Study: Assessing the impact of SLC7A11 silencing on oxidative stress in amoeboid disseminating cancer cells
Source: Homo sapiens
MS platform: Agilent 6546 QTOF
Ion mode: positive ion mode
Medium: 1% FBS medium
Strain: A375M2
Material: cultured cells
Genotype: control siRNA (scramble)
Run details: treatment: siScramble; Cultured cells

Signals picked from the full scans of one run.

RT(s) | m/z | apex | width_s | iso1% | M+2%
147 | 246.934 | 1.6e4 | 147 | - | -
148 | 224.886 | 8.1e3 | 68 | - | -
150 | 428.828 | 4.2e4 | 107 | - | -
151 | 396.886 | 9.1e3 | 32 | - | -
152 | 434.844 | 2.0e4 | 92 | - | -
153 | 218.910 | 8.8e3 | 99 | - | -
154 | 214.927 | 2.2e4 | 27 | - | -
157 | 230.889 | 1.5e4 | 77 | - | -
160 | 126.936 | 1.1e4 | 70 | - | -
163 | 444.799 | 8.6e3 | 71 | - | -
164 | 450.810 | 1.3e4 | 73 | - | -
165 | 298.869 | 1.8e4 | 69 | - | -
167 | 239.966 | 1.5e4 | 100 | - | -
168 | 118.947 | 1.0e4 | 51 | - | -
168 | 233.891 | 8.3e3 | 54 | - | -
168 | 282.892 | 8.1e3 | 38 | - | -
174 | 117.931 | 1.8e4 | 74 | - | -
176 | 236.899 | 5.0e4 | 85 | - | -
176 | 218.889 | 1.2e4 | 80 | - | -
176 | 456.826 | 1.1e4 | 77 | - | -
177 | 258.881 | 1.7e4 | 5 | - | -
177 | 462.843 | 1.2e4 | 4 | - | -
177 | 440.860 | 8.7e3 | 31 | - | -
177 | 546.794 | 8.2e3 | 4 | - | -
177 | 478.807 | 7.8e3 | 4 | - | -
178 | 264.898 | 5.5e4 | 9 | - | -
178 | 484.825 | 1.6e4 | 9 | - | -
178 | 224.906 | 1.4e4 | 11 | - | -
178 | 552.812 | 1.3e4 | 8 | - | -
178 | 332.884 | 1.2e4 | 9 | - | -
178 | 620.799 | 1.0e4 | 8 | - | -
178 | 688.786 | 9.7e3 | 7 | - | -
179 | 286.880 | 4.8e4 | 7 | - | -
179 | 354.867 | 3.0e4 | 7 | - | -
179 | 558.829 | 1.5e4 | 6 | - | -
179 | 898.763 | 1.2e4 | 5 | - | -
179 | 186.911 | 1.2e4 | 7 | - | -
179 | 162.950 | 1.0e4 | 9 | - | -
179 | 203.222 | 8.2e3 | 10 | - | -
179 | 1034.737 | 7.7e3 | 4 | - | -
180 | 226.951 | 1.1e5 | 5 | 4 | -
180 | 430.912 | 3.8e4 | 4 | 11 | -
180 | 702.860 | 3.1e4 | 4 | - | -
180 | 838.835 | 2.9e4 | 4 | - | -
180 | 566.887 | 2.9e4 | 4 | - | -
180 | 498.900 | 2.8e4 | 4 | - | -
180 | 242.923 | 2.7e4 | 4 | - | -
180 | 770.848 | 2.7e4 | 5 | - | -
180 | 490.841 | 2.6e4 | 6 | 7 | -
180 | 362.925 | 2.6e4 | 4 | - | -
180 | 634.873 | 2.3e4 | 4 | - | -
180 | 906.823 | 1.8e4 | 4 | - | -
180 | 694.802 | 1.7e4 | 6 | 13 | -
180 | 626.815 | 1.7e4 | 6 | - | -
180 | 762.790 | 1.7e4 | 6 | 16 | -
180 | 974.808 | 1.6e4 | 4 | - | -
180 | 288.921 | 1.5e4 | 7 | - | -
180 | 830.777 | 1.3e4 | 5 | - | -
180 | 446.885 | 1.1e4 | 4 | - | -
180 | 1042.793 | 9.2e3 | 4 | - | -
180 | 854.810 | 8.2e3 | 4 | - | -
180 | 786.822 | 8.0e3 | 4 | - | -
180 | 966.750 | 7.8e3 | 4 | - | -
180 | 424.895 | 7.4e3 | 6 | - | -
181 | 422.854 | 2.1e4 | 6 | - | -
181 | 112.112 | 1.3e4 | 9 | - | -
181 | 280.871 | 9.2e3 | 8 | - | -
182 | 129.138 | 2.3e4 | 10 | 11 | -
182 | 348.850 | 1.6e4 | 9 | - | -
182 | 416.837 | 8.5e3 | 10 | - | -
182 | 126.127 | 8.4e3 | 11 | 17 | -
182 | 271.212 | 8.3e3 | 6 | - | -
183 | 242.916 | 2.9e4 | 5 | - | -
183 | 258.881 | 2.1e4 | 5 | - | -
183 | 326.868 | 1.7e4 | 5 | - | -
183 | 462.843 | 1.4e4 | 6 | - | -
183 | 478.809 | 9.8e3 | 5 | - | -
184 | 236.899 | 4.6e4 | 6 | - | -
184 | 959.962 | 2.3e4 | 6 | 22 | 15
184 | 456.826 | 1.3e4 | 6 | - | -
184 | 304.886 | 9.4e3 | 7 | - | -
185 | 218.889 | 1.3e4 | 6 | - | -
185 | 298.869 | 1.1e4 | 5 | - | -
185 | 440.861 | 9.3e3 | 8 | - | -
186 | 214.917 | 1.2e5 | 6 | - | -
186 | 196.907 | 8.6e4 | 6 | - | -
186 | 412.862 | 2.5e4 | 6 | - | -
186 | 428.828 | 1.9e4 | 6 | - | -
186 | 198.940 | 1.9e4 | 6 | 19 | 23
186 | 116.941 | 1.8e4 | 6 | - | -
186 | 202.924 | 1.7e4 | 9 | - | -
186 | 434.844 | 1.5e4 | 7 | - | -
186 | 180.929 | 1.4e4 | 6 | - | -
186 | 588.827 | 7.9e3 | 5 | - | -
186 | 230.890 | 7.8e3 | 6 | - | -
187 | 118.920 | 1.4e5 | 5 | - | -
187 | 220.934 | 4.4e4 | 8 | - | -
187 | 390.881 | 4.2e4 | 6 | - | -
187 | 102.925 | 2.2e4 | 6 | - | -
187 | 102.943 | 2.1e4 | 5 | - | -
187 | 334.875 | 2.0e4 | 5 | - | -
187 | 350.841 | 1.8e4 | 4 | - | -
187 | 374.904 | 1.0e4 | 7 | - | -
187 | 418.878 | 1.0e4 | 8 | - | -
187 | 356.858 | 9.8e3 | 5 | - | -
187 | 394.980 | 8.3e3 | 3 | - | -
187 | 566.843 | 7.5e3 | 6 | - | -
188 | 136.931 | 9.3e4 | 5 | - | -
188 | 312.894 | 5.2e4 | 5 | - | -
188 | 198.953 | 4.8e4 | 7 | - | -
188 | 203.052 | 4.1e4 | 4 | - | -
188 | 121.050 | 3.3e4 | 28 | - | -
188 | 234.907 | 3.0e4 | 4 | - | -
188 | 296.916 | 1.6e4 | 5 | 15 | -
188 | 120.953 | 1.6e4 | 5 | - | -
188 | 410.870 | 1.2e4 | 4 | - | -
188 | 396.895 | 1.2e4 | 5 | - | -
188 | 488.858 | 1.0e4 | 4 | - | -
188 | 142.948 | 9.4e3 | 4 | - | -
188 | 316.994 | 9.4e3 | 4 | - | -
188 | 432.848 | 7.9e3 | 4 | - | -
188 | 510.838 | 7.8e3 | 4 | - | -
188 | 298.906 | 7.6e3 | 6 | - | -
189 | 184.073 | 1.4e5 | 5 | 7 | 1
189 | 922.007 | 4.6e4 | 15 | - | -
189 | 124.999 | 2.8e4 | 10 | - | -
189 | 146.972 | 1.2e4 | 4 | - | -
190 | 126.055 | 1.8e4 | 18 | 13 | -
191 | 130.049 | 3.8e4 | 5 | 7 | -
191 | 147.076 | 9.6e3 | 4 | - | -
192 | 352.338 | 4.4e4 | 10 | 25 | 6
192 | 311.312 | 1.0e4 | 10 | - | -
192 | 923.010 | 9.1e3 | 18 | - | -
193 | 104.107 | 6.2e4 | 7 | 5 | -
193 | 140.950 | 2.3e4 | 16 | - | -
194 | 258.109 | 2.9e5 | 5 | 11 | 2
194 | 158.960 | 1.8e5 | 12 | 2 | 1
194 | 176.971 | 1.3e5 | 27 | - | -
194 | 166.062 | 9.6e3 | 10 | - | -
195 | 376.893 | 1.8e4 | 278 | - | -
196 | 198.952 | 5.4e4 | 451 | - | -
196 | 220.934 | 3.1e4 | 519 | - | -
196 | 396.897 | 1.0e4 | 22 | - | -
196 | 280.091 | 9.9e3 | 5 | - | -
196 | 398.874 | 9.6e3 | 238 | - | -
197 | 102.055 | 1.3e4 | 5 | - | -
198 | 148.060 | 1.1e4 | 5 | - | -
198 | 203.052 | 8.6e3 | 7 | - | -
200 | 118.086 | 8.7e3 | 8 | - | -
201 | 137.070 | 3.9e4 | 5 | 12 | -
201 | 162.112 | 2.2e4 | 5 | - | -
201 | 214.927 | 2.0e4 | 16 | - | -
203 | 648.753 | 7.8e3 | 36 | - | -
205 | 278.906 | 8.7e3 | 224 | - | -
209 | 224.886 | 8.1e3 | 84 | - | -
212 | 298.870 | 2.0e4 | 517 | - | -
214 | 102.925 | 3.9e4 | 518 | - | -
214 | 200.929 | 9.0e3 | 199 | - | -
215 | 132.076 | 7.2e4 | 6 | 6 | -
216 | 302.891 | 1.1e4 | 400 | - | -
218 | 118.920 | 1.0e5 | 520 | - | -
219 | 230.890 | 1.3e4 | 94 | - | -
224 | 396.886 | 8.3e3 | 47 | - | -
226 | 414.840 | 1.2e4 | 232 | - | -
226 | 632.787 | 8.7e3 | 250 | - | -
227 | 214.927 | 2.3e4 | 20 | - | -
229 | 196.907 | 1.5e5 | 530 | - | -
229 | 218.889 | 1.2e4 | 515 | - | -
231 | 394.851 | 7.7e3 | 217 | - | -
232 | 176.979 | 1.0e4 | 239 | - | -
232 | 406.853 | 7.6e3 | 128 | - | -
234 | 428.828 | 4.0e4 | 381 | 6 | 7
234 | 604.791 | 1.3e4 | 320 | - | -
237 | 218.939 | 2.2e4 | 440 | - | -
240 | 610.806 | 1.3e4 | 267 | - | -
245 | 434.844 | 2.1e4 | 513 | - | -
246 | 374.904 | 2.2e4 | 336 | - | -
248 | 372.870 | 1.3e4 | 272 | - | -
250 | 390.881 | 8.5e4 | 398 | - | -
250 | 116.941 | 3.6e4 | 515 | - | -
252 | 214.918 | 2.0e5 | 520 | - | -
252 | 396.887 | 7.7e3 | 19 | - | -
254 | 196.916 | 1.6e4 | 195 | - | -
256 | 410.817 | 1.0e4 | 288 | - | -
257 | 180.930 | 2.6e4 | 511 | - | -
260 | 246.934 | 1.9e4 | 470 | - | -
262 | 959.962 | 1.3e4 | 87 | - | -
263 | 214.927 | 2.3e4 | 33 | - | -
269 | 396.895 | 7.6e3 | 61 | - | -
275 | 566.844 | 1.9e4 | 246 | - | -
277 | 396.899 | 7.7e3 | 8 | - | -
286 | 204.122 | 2.2e4 | 4 | - | -
286 | 136.061 | 2.0e4 | 6 | - | -
286 | 269.110 | 1.6e4 | 5 | - | -
286 | 102.127 | 1.4e4 | 3 | - | -
286 | 152.070 | 1.3e4 | 5 | - | -
286 | 112.050 | 1.3e4 | 4 | - | -
286 | 158.153 | 1.1e4 | 4 | - | -
286 | 123.055 | 1.0e4 | 4 | - | -
286 | 266.110 | 1.0e4 | 5 | - | -
286 | 226.068 | 1.0e4 | 5 | - | -
286 | 465.206 | 9.5e3 | 4 | - | -
286 | 271.125 | 8.5e3 | 5 | - | -
286 | 127.073 | 8.0e3 | 6 | - | -
286 | 110.975 | 7.5e3 | 3 | - | -
288 | 202.179 | 4.5e4 | 6 | 13 | -
288 | 109.942 | 8.5e3 | 53 | - | -
289 | 116.089 | 1.2e4 | 10 | - | -
290 | 134.099 | 8.2e3 | 17 | - | -
303 | 214.927 | 2.1e4 | 22 | - | -
307 | 396.885 | 7.6e3 | 54 | - | -
322 | 588.824 | 1.4e4 | 466 | - | -
328 | 626.771 | 1.0e4 | 218 | - | -
329 | 214.927 | 2.1e4 | 33 | - | -
330 | 396.895 | 9.7e3 | 36 | - | -
331 | 412.861 | 3.7e4 | 511 | - | -
334 | 202.924 | 1.6e4 | 506 | - | -
334 | 374.916 | 1.1e4 | 229 | - | -
334 | 158.968 | 8.8e3 | 59 | - | -
345 | 418.878 | 9.5e3 | 529 | - | -
349 | 396.898 | 7.6e3 | 24 | - | -
356 | 396.886 | 8.0e3 | 26 | - | -
357 | 233.891 | 9.1e3 | 132 | - | -
359 | 218.910 | 7.7e3 | 442 | - | -
363 | 258.881 | 1.1e4 | 518 | - | -
381 | 456.826 | 1.2e4 | 520 | - | -
390 | 214.927 | 2.2e4 | 78 | - | -
398 | 110.008 | 1.1e4 | 85 | - | -
402 | 198.940 | 3.4e4 | 333 | - | -
404 | 959.962 | 1.5e4 | 124 | - | -
409 | 545.949 | 1.1e4 | 29 | - | -
409 | 508.001 | 9.5e3 | 30 | 26 | -
409 | 567.930 | 7.7e3 | 25 | - | -
410 | 127.072 | 9.0e3 | 59 | - | -
410 | 158.969 | 8.7e3 | 224 | - | -
411 | 136.061 | 3.4e4 | 20 | - | -
411 | 112.050 | 1.3e4 | 4 | - | -
411 | 266.110 | 1.2e4 | 6 | 14 | -
412 | 202.180 | 7.0e4 | 5 | 12 | -
412 | 102.127 | 1.7e4 | 4 | - | -
412 | 269.110 | 1.5e4 | 4 | - | -
412 | 226.068 | 1.4e4 | 4 | - | -
412 | 271.125 | 1.2e4 | 5 | - | -
412 | 465.207 | 1.2e4 | 4 | - | -
412 | 102.091 | 1.1e4 | 5 | - | -
412 | 158.153 | 1.0e4 | 4 | - | -
412 | 228.083 | 9.4e3 | 5 | - | -
412 | 167.079 | 7.9e3 | 5 | - | -
414 | 134.099 | 2.5e4 | 8 | 7 | -
414 | 116.089 | 2.3e4 | 8 | - | -
416 | 136.075 | 1.3e4 | 5 | - | -
417 | 196.916 | 1.4e4 | 22 | - | -
419 | 268.103 | 1.2e4 | 6 | - | -
426 | 281.124 | 8.8e3 | 6 | - | -
427 | 194.117 | 1.7e4 | 6 | - | -
428 | 109.943 | 1.2e4 | 223 | - | -
446 | 204.039 | 5.6e4 | 13 | 7 | -
446 | 126.936 | 1.6e4 | 223 | - | -
446 | 195.112 | 1.3e4 | 5 | - | -
446 | 165.031 | 8.1e3 | 13 | - | -
454 | 236.899 | 4.9e4 | 522 | - | -
456 | 122.096 | 2.2e4 | 10 | 14 | -
458 | 148.970 | 1.4e4 | 15 | - | -
459 | 146.972 | 3.1e4 | 11 | - | -
459 | 103.955 | 8.6e3 | 8 | - | -
461 | 104.950 | 1.6e4 | 12 | - | -
461 | 196.916 | 1.5e4 | 256 | - | -
461 | 106.948 | 1.0e4 | 8 | - | -
463 | 257.056 | 7.4e3 | 4 | - | -
467 | 214.927 | 2.0e4 | 39 | - | -
472 | 218.055 | 1.1e4 | 7 | - | -
478 | 217.104 | 7.4e4 | 6 | 9 | -
479 | 120.080 | 5.4e4 | 5 | 10 | -
479 | 103.054 | 1.6e4 | 4 | - | -
479 | 216.122 | 9.0e3 | 8 | - | -
480 | 396.898 | 7.7e3 | 40 | - | -
481 | 610.805 | 9.1e3 | 273 | - | -
483 | 231.083 | 8.0e3 | 7 | - | -
485 | 211.144 | 7.1e4 | 5 | 13 | -
485 | 242.099 | 9.5e3 | 5 | - | -
486 | 100.075 | 1.0e4 | 17 | - | -
488 | 450.810 | 1.2e4 | 484 | - | -
488 | 282.892 | 9.3e3 | 508 | - | -
493 | 433.138 | 1.2e5 | 4 | 22 | 6
493 | 455.119 | 2.4e4 | 5 | - | -
493 | 436.142 | 1.3e4 | 6 | - | -
493 | 201.069 | 1.2e4 | 5 | - | -
494 | 302.195 | 8.2e3 | 5 | - | -
495 | 117.931 | 1.8e4 | 511 | - | -
496 | 248.065 | 8.8e3 | 6 | - | -
499 | 455.119 | 2.3e4 | 5 | 26 | 8
500 | 433.138 | 1.1e5 | 5 | 21 | 7
500 | 304.095 | 1.4e4 | 5 | - | -
500 | 358.106 | 8.1e3 | 5 | - | -
505 | 261.130 | 9.9e4 | 5 | 13 | -
507 | 321.151 | 7.9e3 | 8 | - | -
511 | 275.110 | 1.9e4 | 6 | 15 | -
512 | 102.943 | 7.8e3 | 261 | - | -
518 | 118.947 | 1.0e4 | 221 | - | -
520 | 249.157 | 3.4e4 | 8 | 14 | -
526 | 305.156 | 9.4e4 | 5 | 16 | 3
527 | 180.063 | 6.3e5 | 5 | 8 | 1
527 | 126.055 | 1.3e5 | 6 | 7 | -
527 | 113.023 | 7.7e4 | 6 | 10 | -
527 | 242.033 | 9.1e3 | 6 | - | -
530 | 252.865 | 7.7e3 | 310 | - | -
533 | 443.321 | 1.0e4 | 4 | 29 | -
534 | 319.135 | 2.1e4 | 5 | 10 | -
535 | 146.972 | 1.2e4 | 27 | - | -
540 | 158.096 | 7.7e3 | 7 | 20 | -
541 | 626.771 | 8.5e3 | 141 | - | -
541 | 308.194 | 7.9e3 | 6 | - | -
544 | 349.182 | 1.0e5 | 5 | 19 | 4
545 | 223.141 | 1.8e4 | 6 | 18 | -
545 | 239.966 | 1.4e4 | 512 | 26 | -
549 | 249.157 | 1.5e5 | 6 | 20 | 2
549 | 227.175 | 1.4e4 | 6 | 20 | -
552 | 363.161 | 2.3e4 | 5 | 13 | -
554 | 102.091 | 1.1e4 | 8 | - | -
560 | 126.055 | 6.7e5 | 6 | 7 | 1
560 | 166.047 | 1.9e5 | 6 | 9 | 3
560 | 393.208 | 9.1e4 | 6 | 19 | 5
560 | 188.029 | 5.5e4 | 6 | 9 | -
560 | 144.065 | 3.1e4 | 4 | - | -
560 | 138.022 | 2.3e4 | 6 | - | -
560 | 357.975 | 1.7e4 | 6 | - | -
560 | 182.012 | 1.5e4 | 6 | - | -
560 | 379.956 | 1.1e4 | 6 | - | -
564 | 114.091 | 3.5e4 | 9 | 12 | -
568 | 407.188 | 1.9e4 | 5 | 21 | -
570 | 148.970 | 7.4e3 | 53 | - | -
571 | 359.763 | 1.1e4 | 5 | 39 | -
572 | 130.159 | 1.0e4 | 7 | - | -
573 | 437.235 | 1.0e5 | 5 | 21 | 4
573 | 432.279 | 1.1e4 | 4 | - | -
576 | 340.259 | 9.9e3 | 5 | 22 | -
577 | 362.241 | 1.5e5 | 6 | 25 | 3
578 | 611.483 | 1.0e4 | 5 | 50 | -
579 | 146.972 | 1.0e4 | 63 | - | -
581 | 147.091 | 2.2e4 | 5 | - | -
581 | 451.214 | 1.6e4 | 5 | 26 | -
582 | 396.897 | 7.8e3 | 118 | - | -
584 | 476.305 | 8.8e3 | 6 | 27 | -
585 | 481.261 | 8.5e4 | 5 | 27 | 6
589 | 619.414 | 8.9e3 | 5 | - | -
590 | 215.125 | 1.9e4 | 10 | 11 | -
593 | 495.239 | 1.4e4 | 6 | 36 | -
595 | 525.287 | 7.6e4 | 5 | 26 | 6
595 | 520.331 | 9.0e3 | 5 | - | -
596 | 334.222 | 1.9e4 | 5 | 16 | -
600 | 304.886 | 9.6e3 | 424 | - | -
603 | 214.927 | 1.8e4 | 91 | - | -
604 | 539.265 | 1.1e4 | 6 | - | -
605 | 569.313 | 7.1e4 | 5 | 25 | 7
605 | 564.358 | 1.0e4 | 5 | 29 | -
606 | 475.324 | 1.2e5 | 6 | 29 | 5
608 | 211.143 | 8.3e3 | 5 | - | -
608 | 398.874 | 7.6e3 | 98 | - | -
613 | 613.339 | 6.5e4 | 5 | 25 | 9
613 | 318.164 | 1.5e4 | 5 | 44 | -
613 | 583.292 | 1.3e4 | 5 | 29 | -
613 | 608.383 | 8.7e3 | 5 | - | -
615 | 857.470 | 9.7e3 | 7 | - | -
615 | 857.573 | 7.4e3 | 6 | - | -
616 | 779.517 | 9.7e3 | 8 | - | -
616 | 779.703 | 7.4e3 | 9 | - | -
617 | 779.608 | 9.1e3 | 8 | - | -
619 | 779.429 | 7.6e3 | 9 | - | -
621 | 657.365 | 4.8e4 | 6 | 30 | 12
621 | 340.177 | 3.0e4 | 6 | 42 | -
622 | 475.324 | 3.6e5 | 5 | 27 | 4
622 | 453.342 | 1.3e4 | 6 | 32 | -
625 | 588.408 | 3.4e4 | 5 | 31 | -
628 | 362.190 | 3.6e4 | 5 | 40 | -
628 | 701.391 | 3.0e4 | 6 | 37 | -
632 | 120.055 | 2.0e5 | 7 | 8 | -
634 | 384.204 | 2.4e4 | 5 | 35 | -
635 | 745.417 | 1.4e4 | 5 | 36 | -
640 | 406.216 | 1.0e4 | 5 | 38 | -
654 | 214.927 | 1.7e4 | 35 | - | -
656 | 701.491 | 1.3e4 | 5 | 46 | -
657 | 300.336 | 3.0e4 | 10 | 25 | -
664 | 182.190 | 7.5e3 | 5 | - | -
670 | 273.166 | 3.7e4 | 10 | 18 | -
672 | 304.153 | 1.1e4 | 5 | - | -
686 | 335.100 | 1.0e5 | 7 | 22 | -
687 | 313.119 | 9.2e3 | 10 | - | -
694 | 299.109 | 5.4e4 | 6 | 19 | -
701 | 196.916 | 1.1e4 | 9 | - | -
712 | 134.071 | 2.0e4 | 7 | - | -
713 | 305.218 | 9.1e3 | 4 | - | -
714 | 1200.351 | 1.3e4 | 6 | - | -
714 | 1120.196 | 1.2e4 | 10 | - | -
714 | 1201.773 | 8.5e3 | 7 | - | -
714 | 1051.620 | 8.3e3 | 6 | - | -
714 | 1203.341 | 8.1e3 | 7 | - | -
714 | 1203.204 | 7.9e3 | 7 | - | -
714 | 1201.566 | 7.8e3 | 7 | 105 | -
715 | 1123.198 | 1.3e4 | 6 | - | -
715 | 1200.208 | 1.1e4 | 8 | - | -
